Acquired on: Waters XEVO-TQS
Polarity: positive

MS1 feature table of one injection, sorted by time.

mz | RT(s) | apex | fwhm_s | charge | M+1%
361.449 | 916 | 6.8e6 | 19 | - | -
178.906 | 916 | 5.4e6 | 35 | - | -
179.098 | 916 | 5.3e6 | 25 | - | -
178.842 | 916 | 4.9e6 | 35 | - | -
178.650 | 916 | 4.7e6 | 25 | - | -
179.162 | 916 | 4.5e6 | 28 | - | -
178.586 | 916 | 4.4e6 | 28 | - | -
178.778 | 916 | 4.3e6 | 32 | - | -
180.954 | 916 | 4.2e6 | 28 | - | -
161.625 | 916 | 3.8e6 | 22 | - | -
361.577 | 916 | 3.4e6 | 22 | - | -
161.881 | 916 | 3.2e6 | 25 | - | -
178.522 | 916 | 3.2e6 | 32 | - | -
144.792 | 916 | 3.2e6 | 28 | - | -
123.862 | 916 | 2.6e6 | 19 | - | -
361.705 | 916 | 2.6e6 | 9 | - | -
161.561 | 916 | 2.5e6 | 35 | - | -
331.495 | 916 | 2.4e6 | 22 | - | -
163.929 | 916 | 2.1e6 | 41 | - | -
253.088 | 916 | 2.0e6 | 28 | - | -
144.856 | 916 | 2.0e6 | 51 | - | -
361.833 | 916 | 2.0e6 | 32 | - | -
361.641 | 916 | 1.9e6 | 16 | - | -
269.474 | 916 | 1.9e6 | 19 | - | -
163.673 | 916 | 1.8e6 | 32 | - | -
145.048 | 916 | 1.7e6 | 32 | - | -
279.010 | 916 | 1.7e6 | 19 | - | -
164.057 | 916 | 1.7e6 | 25 | - | -
162.201 | 916 | 1.7e6 | 19 | - | -
362.473 | 916 | 1.7e6 | 25 | - | -
422.254 | 916 | 1.7e6 | 22 | - | -
361.769 | 916 | 1.7e6 | 32 | - | -
361.897 | 916 | 1.6e6 | 25 | - | -
422.190 | 916 | 1.5e6 | 60 | - | -
252.960 | 916 | 1.4e6 | 22 | - | -
250.592 | 916 | 1.4e6 | 38 | - | -
146.904 | 916 | 1.1e6 | 19 | - | -
117.781 | 919 | 8.5e6 | 41 | - | -
360.745 | 919 | 8.0e6 | 22 | - | -
178.970 | 919 | 5.6e6 | 32 | - | -
179.034 | 919 | 4.7e6 | 92 | - | -
178.714 | 919 | 4.6e6 | 25 | - | -
162.137 | 919 | 3.6e6 | 38 | - | -
178.458 | 919 | 2.6e6 | 19 | - | -
362.089 | 919 | 2.3e6 | 16 | - | -
362.281 | 919 | 2.0e6 | 16 | - | -
250.976 | 919 | 1.8e6 | 19 | - | -
163.865 | 919 | 1.7e6 | 35 | - | -
144.472 | 919 | 1.5e6 | 13 | - | -
664.321 | 919 | 1.3e6 | 19 | - | -
146.712 | 919 | 9.1e5 | 22 | - | -
720.966 | 922 | 9.7e6 | 13 | - | -
720.838 | 922 | 9.2e6 | 13 | - | -
720.774 | 922 | 8.6e6 | 9 | - | -
721.030 | 922 | 8.5e6 | 16 | - | -
721.094 | 922 | 8.3e6 | 13 | - | -
721.350 | 922 | 8.1e6 | 13 | - | -
721.286 | 922 | 7.7e6 | 16 | - | -
721.158 | 922 | 7.6e6 | 13 | - | -
721.222 | 922 | 7.5e6 | 16 | - | -
720.646 | 922 | 7.1e6 | 16 | - | -
720.902 | 922 | 7.0e6 | 13 | - | -
721.414 | 922 | 6.3e6 | 13 | - | -
720.710 | 922 | 6.2e6 | 13 | - | -
721.606 | 922 | 6.0e6 | 13 | - | -
721.542 | 922 | 5.9e6 | 13 | - | -
722.118 | 922 | 5.5e6 | 13 | - | -
721.478 | 922 | 5.4e6 | 13 | - | -
721.990 | 922 | 5.2e6 | 13 | - | -
721.734 | 922 | 5.0e6 | 13 | - | -
722.246 | 922 | 4.3e6 | 13 | - | -
721.798 | 922 | 4.0e6 | 13 | - | -
720.582 | 922 | 3.9e6 | 9 | - | -
722.182 | 922 | 3.9e6 | 13 | - | -
721.862 | 922 | 3.8e6 | 19 | - | -
721.670 | 922 | 3.7e6 | 13 | - | -
722.054 | 922 | 3.5e6 | 9 | - | -
663.041 | 922 | 3.4e6 | 9 | - | -
721.926 | 922 | 3.2e6 | 13 | - | -
722.310 | 922 | 3.2e6 | 13 | - | -
267.617 | 922 | 2.9e6 | 25 | - | -
164.121 | 922 | 2.3e6 | 35 | - | -
161.497 | 922 | 2.1e6 | 35 | - | -
145.176 | 922 | 1.9e6 | 38 | - | -
179.290 | 922 | 1.8e6 | 57 | - | -
722.822 | 922 | 1.6e6 | 19 | - | -
422.126 | 922 | 1.6e6 | 85 | - | -
722.566 | 922 | 1.5e6 | 13 | - | -
146.776 | 922 | 1.2e6 | 19 | - | -
161.753 | 925 | 4.3e6 | 28 | - | -
421.806 | 925 | 2.5e6 | 66 | - | -
144.536 | 925 | 1.5e6 | 54 | - | -
278.946 | 925 | 1.4e6 | 54 | - | -
163.737 | 928 | 1.6e6 | 60 | - | -
279.138 | 928 | 1.3e6 | 44 | - | -
513.973 | 931 | 3.1e6 | 13 | - | -
267.937 | 931 | 2.8e6 | 60 | - | -
514.165 | 931 | 2.7e6 | 16 | - | -
514.229 | 931 | 2.5e6 | 13 | - | -
514.293 | 931 | 2.5e6 | 16 | - | -
